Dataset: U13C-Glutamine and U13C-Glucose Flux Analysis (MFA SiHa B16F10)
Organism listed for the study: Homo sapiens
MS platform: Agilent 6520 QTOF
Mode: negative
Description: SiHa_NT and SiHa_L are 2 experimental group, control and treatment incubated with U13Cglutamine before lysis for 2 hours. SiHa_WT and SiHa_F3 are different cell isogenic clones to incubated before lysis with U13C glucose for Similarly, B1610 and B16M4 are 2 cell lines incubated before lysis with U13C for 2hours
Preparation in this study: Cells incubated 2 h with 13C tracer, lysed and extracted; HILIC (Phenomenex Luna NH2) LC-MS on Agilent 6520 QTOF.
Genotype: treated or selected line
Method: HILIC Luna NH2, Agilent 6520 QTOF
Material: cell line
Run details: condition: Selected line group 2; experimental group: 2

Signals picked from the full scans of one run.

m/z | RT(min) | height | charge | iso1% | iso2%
297.040 | 15.49 | 1.4e3 | - | - | -
433.283 | 15.50 | 1.1e3 | - | - | -
352.859 | 15.52 | 1.6e3 | - | - | -
151.986 | 15.52 | 1.2e3 | - | - | -
294.892 | 15.54 | 1.7e3 | - | - | -
283.265 | 15.54 | 1.4e3 | - | - | -
157.122 | 15.54 | 1.4e3 | - | - | -
196.922 | 15.54 | 1.1e3 | - | - | -
514.219 | 15.55 | 2.4e3 | - | - | -
192.062 | 15.55 | 1.5e3 | - | - | -
198.912 | 15.55 | 1.1e3 | - | - | -
276.099 | 15.57 | 1.2e3 | - | - | -
660.136 | 15.57 | 1.2e3 | 1 | 53 | -
282.099 | 15.57 | 1.0e3 | - | - | -
193.056 | 15.59 | 1.6e3 | - | - | -
155.070 | 15.59 | 1.2e3 | - | - | -
548.147 | 15.60 | 1.3e3 | - | - | -
274.882 | 15.60 | 1.2e3 | - | - | -
293.892 | 15.62 | 1.8e3 | - | - | -
186.974 | 15.62 | 1.5e3 | - | - | -
198.959 | 15.62 | 1.4e3 | - | - | -
391.005 | 15.64 | 1.9e3 | 1 | 29 | -
405.159 | 15.64 | 1.6e3 | - | - | -
604.993 | 15.65 | 2.9e3 | 1 | 49 | 34
376.035 | 15.65 | 2.2e3 | - | - | -
318.147 | 15.65 | 1.3e3 | - | - | -
265.147 | 15.65 | 1.3e3 | - | - | -
358.879 | 15.65 | 1.1e3 | - | - | -
195.041 | 15.67 | 1.5e3 | - | - | -
663.165 | 15.67 | 1.0e3 | - | - | -
214.914 | 15.69 | 1.7e3 | - | - | -
253.074 | 15.69 | 1.3e3 | - | - | -
217.095 | 15.69 | 1.1e3 | - | - | -
351.091 | 15.70 | 3.2e3 | - | - | -
395.067 | 15.70 | 1.4e3 | - | - | -
259.117 | 15.70 | 1.3e3 | - | - | -
203.070 | 15.72 | 2.2e3 | - | - | -
433.292 | 15.72 | 1.4e3 | - | - | -
345.067 | 15.72 | 1.3e3 | - | - | -
228.127 | 15.74 | 2.0e3 | - | - | -
603.045 | 15.74 | 1.9e3 | 1 | 44 | -
198.961 | 15.74 | 1.3e3 | - | - | -
239.061 | 15.75 | 2.9e3 | - | - | -
455.110 | 15.75 | 1.3e3 | - | - | -
137.073 | 15.75 | 1.2e3 | - | - | -
231.100 | 15.77 | 2.9e3 | - | - | -
585.034 | 15.77 | 2.0e3 | 1 | 36 | -
389.071 | 15.77 | 1.9e3 | - | - | -
193.061 | 15.77 | 1.8e3 | - | - | -
508.062 | 15.77 | 1.6e3 | - | - | -
210.920 | 15.77 | 1.5e3 | - | - | -
253.024 | 15.77 | 1.5e3 | - | - | -
285.099 | 15.79 | 2.0e3 | - | - | -
157.078 | 15.79 | 2.0e3 | - | - | -
233.062 | 15.80 | 2.3e3 | - | - | -
374.087 | 15.80 | 2.0e3 | - | - | -
371.048 | 15.82 | 1.4e3 | - | - | -
192.069 | 15.84 | 3.4e3 | - | - | -
189.057 | 15.84 | 2.8e3 | - | - | -
190.063 | 15.84 | 2.6e3 | - | - | -
192.903 | 15.84 | 1.6e3 | - | - | -
191.063 | 15.85 | 1.3e3 | - | - | -
357.092 | 15.87 | 1.7e3 | - | - | -
253.020 | 15.87 | 1.4e3 | - | - | -
88.042 | 15.89 | 2.3e3 | - | - | -
114.023 | 15.89 | 2.2e3 | - | - | -
173.079 | 15.89 | 2.0e3 | - | - | -
116.023 | 15.89 | 1.2e3 | - | - | -
167.066 | 15.89 | 1.1e3 | - | - | -
114.020 | 15.90 | 2.4e3 | - | - | -
156.030 | 15.90 | 1.6e3 | - | - | -
196.024 | 15.90 | 1.5e3 | - | - | -
227.203 | 15.90 | 1.4e3 | - | - | -
187.098 | 15.92 | 1.9e3 | - | - | -
144.068 | 15.92 | 1.2e3 | - | - | -
78.961 | 15.94 | 1.9e3 | - | - | -
270.883 | 15.94 | 1.3e3 | - | - | -
120.982 | 15.94 | 1.1e3 | - | - | -
217.102 | 15.95 | 1.1e3 | - | - | -
134.064 | 15.97 | 2.2e3 | - | - | -
328.000 | 15.97 | 1.4e3 | - | - | -
192.021 | 15.97 | 1.3e3 | - | - | -
669.106 | 15.97 | 1.1e3 | - | - | -
145.100 | 15.97 | 1.1e3 | - | - | -
690.085 | 15.99 | 2.9e3 | 1 | 34 | 27
165.060 | 15.99 | 2.5e3 | - | - | -
550.089 | 15.99 | 2.1e3 | - | - | -
208.029 | 15.99 | 1.9e3 | - | - | -
96.972 | 15.99 | 1.6e3 | - | - | -
232.060 | 15.99 | 1.6e3 | - | - | -
147.031 | 16.00 | 2.6e3 | - | - | -
193.052 | 16.00 | 1.6e3 | - | - | -
154.088 | 16.02 | 1.3e3 | - | - | -
673.119 | 16.04 | 2.6e3 | - | - | -
122.026 | 16.04 | 1.9e3 | - | - | -
271.100 | 16.04 | 1.7e3 | - | - | -
343.975 | 16.04 | 1.0e3 | - | - | -
695.102 | 16.05 | 1.9e3 | - | - | -
122.970 | 16.07 | 2.4e3 | - | - | -
71.017 | 16.07 | 2.3e3 | - | - | -
112.042 | 16.07 | 2.2e3 | - | - | -
670.110 | 16.07 | 1.3e3 | - | - | -
706.002 | 16.07 | 1.2e3 | - | - | -
72.020 | 16.07 | 1.1e3 | - | - | -
116.010 | 16.09 | 2.7e3 | - | - | -
139.001 | 16.09 | 1.6e3 | - | - | -
198.962 | 16.10 | 1.6e3 | - | - | -
73.027 | 16.10 | 1.6e3 | - | - | -
74.027 | 16.10 | 1.4e3 | - | - | -
335.903 | 16.10 | 1.3e3 | - | - | -
232.064 | 16.10 | 1.2e3 | - | - | -
656.063 | 16.12 | 1.4e3 | - | - | -
195.944 | 16.12 | 1.3e3 | - | - | -
630.059 | 16.14 | 1.2e3 | - | - | -
639.093 | 16.15 | 3.2e3 | 1 | 64 | -
134.973 | 16.15 | 2.4e3 | - | - | -
233.049 | 16.15 | 1.9e3 | - | - | -
638.089 | 16.15 | 1.7e3 | - | - | -
432.264 | 16.15 | 1.4e3 | - | - | -
211.078 | 16.15 | 1.2e3 | - | - | -
983.009 | 16.15 | 1.0e3 | - | - | -
305.045 | 16.17 | 3.4e3 | - | - | -
641.101 | 16.17 | 2.9e3 | 1 | 59 | -
210.918 | 16.17 | 2.4e3 | - | - | -
651.053 | 16.17 | 1.4e3 | - | - | -
632.069 | 16.17 | 1.3e3 | - | - | -
475.301 | 16.17 | 1.2e3 | 1 | 42 | -
283.265 | 16.17 | 1.2e3 | - | - | -
150.940 | 16.17 | 1.1e3 | - | - | -
635.081 | 16.19 | 3.1e3 | - | - | -
254.963 | 16.19 | 2.2e3 | - | - | -
636.082 | 16.20 | 3.3e3 | - | - | -
609.078 | 16.20 | 3.2e3 | - | - | -
302.535 | 16.20 | 2.5e3 | 1 | 31 | -
650.046 | 16.20 | 1.8e3 | - | - | -
655.061 | 16.20 | 1.8e3 | - | - | -
306.548 | 16.20 | 1.8e3 | - | - | -
657.069 | 16.20 | 1.3e3 | - | - | -
308.554 | 16.20 | 1.2e3 | - | - | -
309.080 | 16.22 | 2.8e3 | - | - | -
568.072 | 16.22 | 2.4e3 | - | - | -
285.041 | 16.22 | 2.0e3 | - | - | -
192.906 | 16.22 | 1.6e3 | - | - | -
649.046 | 16.22 | 1.3e3 | - | - | -
247.047 | 16.22 | 1.3e3 | - | - | -
654.056 | 16.22 | 1.1e3 | - | - | -
235.110 | 16.22 | 1.1e3 | - | - | -
305.546 | 16.24 | 3.1e3 | - | - | -
569.072 | 16.24 | 2.5e3 | - | - | -
596.061 | 16.24 | 1.7e3 | - | - | -
644.032 | 16.24 | 1.3e3 | - | - | -
597.065 | 16.25 | 2.9e3 | - | - | -
285.037 | 16.25 | 2.2e3 | - | - | -
784.151 | 16.25 | 1.7e3 | 1 | 38 | -
601.076 | 16.25 | 1.6e3 | - | - | -
253.023 | 16.25 | 1.6e3 | - | - | -
632.066 | 16.25 | 1.2e3 | - | - | -
288.046 | 16.25 | 1.1e3 | - | - | -
652.055 | 16.25 | 1.1e3 | - | - | -
563.068 | 16.25 | 1.0e3 | - | - | -
449.068 | 16.27 | 2.5e3 | - | - | -
234.925 | 16.27 | 2.2e3 | - | - | -
430.096 | 16.27 | 2.0e3 | - | - | -
241.146 | 16.27 | 1.2e3 | - | - | -
600.073 | 16.29 | 2.6e3 | - | - | -
237.995 | 16.29 | 2.3e3 | - | - | -
146.043 | 16.29 | 1.6e3 | - | - | -
171.067 | 16.29 | 1.5e3 | - | - | -
622.124 | 16.29 | 1.5e3 | - | - | -
592.046 | 16.29 | 1.4e3 | - | - | -
469.050 | 16.29 | 1.4e3 | - | - | -
567.061 | 16.29 | 1.2e3 | - | - | -
464.054 | 16.29 | 1.1e3 | - | - | -
287.044 | 16.29 | 1.0e3 | - | - | -
568.063 | 16.30 | 2.7e3 | - | - | -
565.049 | 16.30 | 1.9e3 | 1 | 46 | -
193.053 | 16.30 | 1.9e3 | - | - | -
146.038 | 16.30 | 1.4e3 | - | - | -
463.039 | 16.30 | 1.3e3 | - | - | -
533.077 | 16.30 | 1.3e3 | - | - | -
528.063 | 16.30 | 1.2e3 | - | - | -
138.982 | 16.32 | 1.9e3 | - | - | -
304.057 | 16.32 | 1.5e3 | - | - | -
241.002 | 16.32 | 1.5e3 | - | - | -
261.130 | 16.32 | 1.1e3 | - | - | -
316.973 | 16.34 | 1.8e3 | - | - | -
211.124 | 16.34 | 1.7e3 | - | - | -
317.979 | 16.34 | 1.6e3 | - | - | -
354.049 | 16.34 | 1.5e3 | - | - | -
186.975 | 16.34 | 1.5e3 | - | - | -
315.972 | 16.34 | 1.3e3 | - | - | -
329.972 | 16.34 | 1.2e3 | - | - | -
318.149 | 16.34 | 1.2e3 | - | - | -
217.984 | 16.34 | 1.1e3 | - | - | -
171.007 | 16.35 | 3.3e3 | - | - | -
287.540 | 16.35 | 2.1e3 | - | - | -
312.991 | 16.35 | 1.6e3 | - | - | -
335.900 | 16.37 | 2.7e3 | - | - | -
450.076 | 16.39 | 1.2e3 | - | - | -
326.969 | 16.39 | 1.0e3 | - | - | -
285.096 | 16.40 | 1.7e3 | - | - | -
312.897 | 16.40 | 1.4e3 | - | - | -
397.866 | 16.40 | 1.3e3 | - | - | -
356.993 | 16.40 | 1.2e3 | - | - | -
523.048 | 16.42 | 1.8e3 | - | - | -
404.043 | 16.42 | 1.6e3 | - | - | -
525.050 | 16.42 | 1.4e3 | - | - | -
330.985 | 16.42 | 1.3e3 | - | - | -
318.886 | 16.42 | 1.3e3 | - | - | -
253.914 | 16.44 | 3.2e3 | - | - | -
291.022 | 16.44 | 1.8e3 | - | - | -
1001.919 | 16.44 | 1.7e3 | - | - | -
259.922 | 16.44 | 1.2e3 | - | - | -
150.936 | 16.44 | 1.2e3 | - | - | -
260.875 | 16.45 | 1.9e3 | - | - | -
275.893 | 16.45 | 1.6e3 | - | - | -
238.895 | 16.45 | 1.4e3 | - | - | -
408.873 | 16.45 | 1.2e3 | - | - | -
314.890 | 16.47 | 2.9e3 | 1 | 16 | -
271.098 | 16.47 | 1.8e3 | - | - | -
426.881 | 16.47 | 1.5e3 | 1 | 35 | -
394.830 | 16.47 | 1.4e3 | - | - | -
356.884 | 16.47 | 1.3e3 | - | - | -
264.027 | 16.47 | 1.3e3 | - | - | -
175.942 | 16.47 | 1.1e3 | - | - | -
134.917 | 16.49 | 2.0e3 | - | - | -
259.021 | 16.49 | 1.8e3 | - | - | -
363.009 | 16.49 | 1.4e3 | - | - | -
257.925 | 16.49 | 1.2e3 | - | - | -
296.058 | 16.50 | 2.8e3 | - | - | -
332.883 | 16.50 | 1.2e3 | - | - | -
174.050 | 16.52 | 2.1e3 | - | - | -
390.833 | 16.52 | 1.7e3 | - | - | -
380.906 | 16.52 | 1.2e3 | - | - | -
350.839 | 16.54 | 3.1e3 | - | - | -
287.952 | 16.54 | 2.6e3 | - | - | -
295.053 | 16.54 | 1.4e3 | - | - | -
350.896 | 16.54 | 1.3e3 | - | - | -
197.958 | 16.54 | 1.2e3 | - | - | -
198.955 | 16.55 | 3.1e3 | 1 | 16 | -
287.955 | 16.55 | 2.7e3 | - | - | -
270.930 | 16.55 | 2.6e3 | - | - | -
308.881 | 16.55 | 1.7e3 | - | - | -
312.894 | 16.55 | 1.3e3 | - | - | -
192.958 | 16.55 | 1.0e3 | - | - | -
365.931 | 16.57 | 1.4e3 | - | - | -
338.065 | 16.57 | 1.4e3 | - | - | -
420.995 | 16.57 | 1.3e3 | - | - | -
518.850 | 16.57 | 1.2e3 | - | - | -
436.969 | 16.59 | 1.9e3 | 1 | 36 | 33
444.905 | 16.59 | 1.4e3 | - | - | -
343.019 | 16.59 | 1.4e3 | - | - | -
265.148 | 16.59 | 1.4e3 | - | - | -
328.051 | 16.60 | 2.8e3 | 1 | 36 | -
386.034 | 16.60 | 2.4e3 | - | - | -
122.026 | 16.60 | 1.8e3 | - | - | -
264.025 | 16.60 | 1.3e3 | - | - | -
304.168 | 16.60 | 1.1e3 | - | - | -
430.833 | 16.60 | 1.1e3 | - | - | -
401.077 | 16.60 | 1.0e3 | - | - | -
354.045 | 16.62 | 3.0e3 | 1 | 38 | -
340.931 | 16.62 | 1.8e3 | - | - | -
147.024 | 16.62 | 1.3e3 | - | - | -
330.058 | 16.62 | 1.3e3 | - | - | -
88.989 | 16.64 | 1.7e3 | - | - | -
275.102 | 16.64 | 1.5e3 | - | - | -
247.054 | 16.64 | 1.2e3 | - | - | -
272.089 | 16.64 | 1.2e3 | - | - | -
216.919 | 16.64 | 1.2e3 | - | - | -
475.847 | 16.64 | 1.1e3 | - | - | -
351.073 | 16.65 | 2.6e3 | - | - | -
145.015 | 16.65 | 1.7e3 | - | - | -
323.030 | 16.65 | 1.5e3 | - | - | -
318.882 | 16.65 | 1.1e3 | - | - | -
534.807 | 16.65 | 1.1e3 | - | - | -
307.083 | 16.67 | 3.1e3 | - | - | -
121.031 | 16.67 | 2.9e3 | - | - | -
414.872 | 16.67 | 1.3e3 | - | - | -
312.887 | 16.67 | 1.1e3 | - | - | -
96.969 | 16.69 | 1.1e3 | - | - | -
165.020 | 16.70 | 3.2e3 | - | - | -
236.023 | 16.70 | 1.8e3 | - | - | -
188.943 | 16.70 | 1.6e3 | - | - | -
247.051 | 16.70 | 1.4e3 | - | - | -
318.143 | 16.70 | 1.1e3 | - | - | -
186.977 | 16.72 | 1.8e3 | - | - | -
289.061 | 16.72 | 1.4e3 | - | - | -
157.124 | 16.72 | 1.2e3 | - | - | -
216.921 | 16.74 | 1.6e3 | - | - | -
214.919 | 16.75 | 2.6e3 | - | - | -
238.877 | 16.75 | 2.3e3 | - | - | -
325.025 | 16.75 | 1.5e3 | - | - | -
198.957 | 16.77 | 1.1e3 | - | - | -
242.873 | 16.79 | 1.5e3 | - | - | -
162.893 | 16.79 | 1.5e3 | - | - | -
283.264 | 16.79 | 1.0e3 | - | - | -
237.871 | 16.80 | 2.7e3 | - | - | -
239.872 | 16.80 | 1.8e3 | - | - | -
196.913 | 16.80 | 1.7e3 | - | - | -
196.994 | 16.80 | 1.6e3 | - | - | -
358.879 | 16.80 | 1.2e3 | - | - | -
211.078 | 16.82 | 1.4e3 | - | - | -
238.873 | 16.84 | 2.8e3 | - | - | -
247.048 | 16.84 | 1.9e3 | - | - | -
405.162 | 16.84 | 1.0e3 | - | - | -
254.959 | 16.85 | 2.6e3 | - | - | -
314.871 | 16.85 | 1.4e3 | - | - | -
352.861 | 16.87 | 2.9e3 | - | - | -
272.881 | 16.87 | 2.1e3 | - | - | -
204.914 | 16.89 | 2.6e3 | - | - | -
233.048 | 16.89 | 2.3e3 | - | - | -
236.870 | 16.89 | 1.9e3 | - | - | -
271.097 | 16.89 | 1.7e3 | - | - | -
150.940 | 16.89 | 1.4e3 | - | - | -
475.301 | 16.89 | 1.3e3 | - | - | -
473.287 | 16.89 | 1.2e3 | - | - | -
588.308 | 16.89 | 1.1e3 | - | - | -
174.058 | 16.90 | 2.2e3 | - | - | -
587.306 | 16.90 | 1.7e3 | - | - | -
257.927 | 16.90 | 1.5e3 | - | - | -
461.291 | 16.90 | 1.0e3 | - | - | -
233.047 | 16.92 | 2.6e3 | - | - | -
188.939 | 16.92 | 1.7e3 | - | - | -
325.028 | 16.92 | 1.4e3 | - | - | -
220.887 | 16.92 | 1.3e3 | - | - | -
259.919 | 16.92 | 1.2e3 | - | - | -
195.933 | 16.92 | 1.1e3 | - | - | -
254.905 | 16.94 | 2.7e3 | - | - | -
177.037 | 16.94 | 1.8e3 | - | - | -
256.900 | 16.94 | 1.6e3 | - | - | -
146.030 | 16.94 | 1.3e3 | - | - | -
289.064 | 16.94 | 1.3e3 | - | - | -
304.062 | 16.94 | 1.2e3 | - | - | -
214.918 | 16.95 | 2.2e3 | - | - | -
449.286 | 16.95 | 1.9e3 | - | - | -
285.047 | 16.95 | 1.8e3 | - | - | -
651.106 | 16.95 | 1.7e3 | - | - | -
398.863 | 16.95 | 1.6e3 | - | - | -
364.889 | 16.95 | 1.3e3 | - | - | -
657.125 | 16.95 | 1.1e3 | 1 | 65 | 67
673.089 | 16.95 | 1.0e3 | 1 | 66 | -
633.127 | 16.97 | 2.9e3 | 1 | 54 | 101
636.135 | 16.97 | 2.2e3 | - | - | -
638.142 | 16.97 | 1.7e3 | - | - | -
318.870 | 16.97 | 1.2e3 | - | - | -
141.017 | 16.99 | 3.0e3 | - | - | -
657.113 | 16.99 | 1.2e3 | 1 | 47 | -
655.117 | 16.99 | 1.2e3 | - | - | -
559.277 | 16.99 | 1.2e3 | - | - | -
601.319 | 16.99 | 1.1e3 | - | - | -
395.868 | 17.00 | 1.6e3 | - | - | -
649.101 | 17.00 | 1.5e3 | 1 | 60 | -
193.055 | 17.00 | 1.5e3 | - | - | -
573.290 | 17.00 | 1.2e3 | - | - | -
637.138 | 17.02 | 2.3e3 | - | - | -
211.077 | 17.02 | 1.3e3 | - | - | -
198.959 | 17.02 | 1.2e3 | - | - | -
654.115 | 17.02 | 1.2e3 | - | - | -
450.188 | 17.02 | 1.1e3 | - | - | -
372.025 | 17.04 | 2.8e3 | - | - | -
311.092 | 17.04 | 2.0e3 | - | - | -
991.899 | 17.04 | 1.1e3 | - | - | -
305.067 | 17.05 | 3.1e3 | - | - | -
208.935 | 17.05 | 3.0e3 | - | - | -
306.574 | 17.05 | 2.2e3 | - | - | -
305.573 | 17.05 | 1.8e3 | - | - | -
307.579 | 17.05 | 1.6e3 | - | - | -
338.048 | 17.05 | 1.6e3 | - | - | -
991.487 | 17.07 | 1.3e3 | - | - | -
653.112 | 17.07 | 1.3e3 | - | - | -
374.036 | 17.07 | 1.2e3 | - | - | -
353.855 | 17.07 | 1.2e3 | - | - | -
318.887 | 17.07 | 1.1e3 | - | - | -
254.913 | 17.09 | 3.1e3 | - | - | -
307.576 | 17.09 | 1.5e3 | - | - | -
652.109 | 17.10 | 1.3e3 | - | - | -
371.868 | 17.10 | 1.3e3 | - | - | -
334.871 | 17.12 | 2.8e3 | - | - | -
374.856 | 17.12 | 1.9e3 | - | - | -
373.029 | 17.12 | 1.6e3 | - | - | -
391.866 | 17.12 | 1.4e3 | - | - | -
196.925 | 17.14 | 3.3e3 | - | - | -
176.982 | 17.14 | 3.3e3 | - | - | -
78.960 | 17.14 | 2.7e3 | - | - | -
432.825 | 17.15 | 2.0e3 | - | - | -
416.862 | 17.15 | 1.7e3 | - | - | -
450.828 | 17.15 | 1.5e3 | 1 | 33 | -
369.009 | 17.15 | 1.1e3 | - | - | -
486.856 | 17.15 | 1.1e3 | - | - | -
214.928 | 17.17 | 3.1e3 | - | - | -
291.033 | 17.17 | 3.0e3 | - | - | -
216.926 | 17.17 | 2.4e3 | - | - | -
476.835 | 17.17 | 2.3e3 | 1 | 35 | 29
408.878 | 17.17 | 2.2e3 | 1 | 25 | -
312.985 | 17.17 | 2.1e3 | - | - | -
253.924 | 17.17 | 1.6e3 | - | - | -
295.883 | 17.17 | 1.5e3 | - | - | -
392.847 | 17.17 | 1.5e3 | - | - | -
468.846 | 17.17 | 1.4e3 | - | - | -
118.954 | 17.17 | 1.2e3 | - | - | -
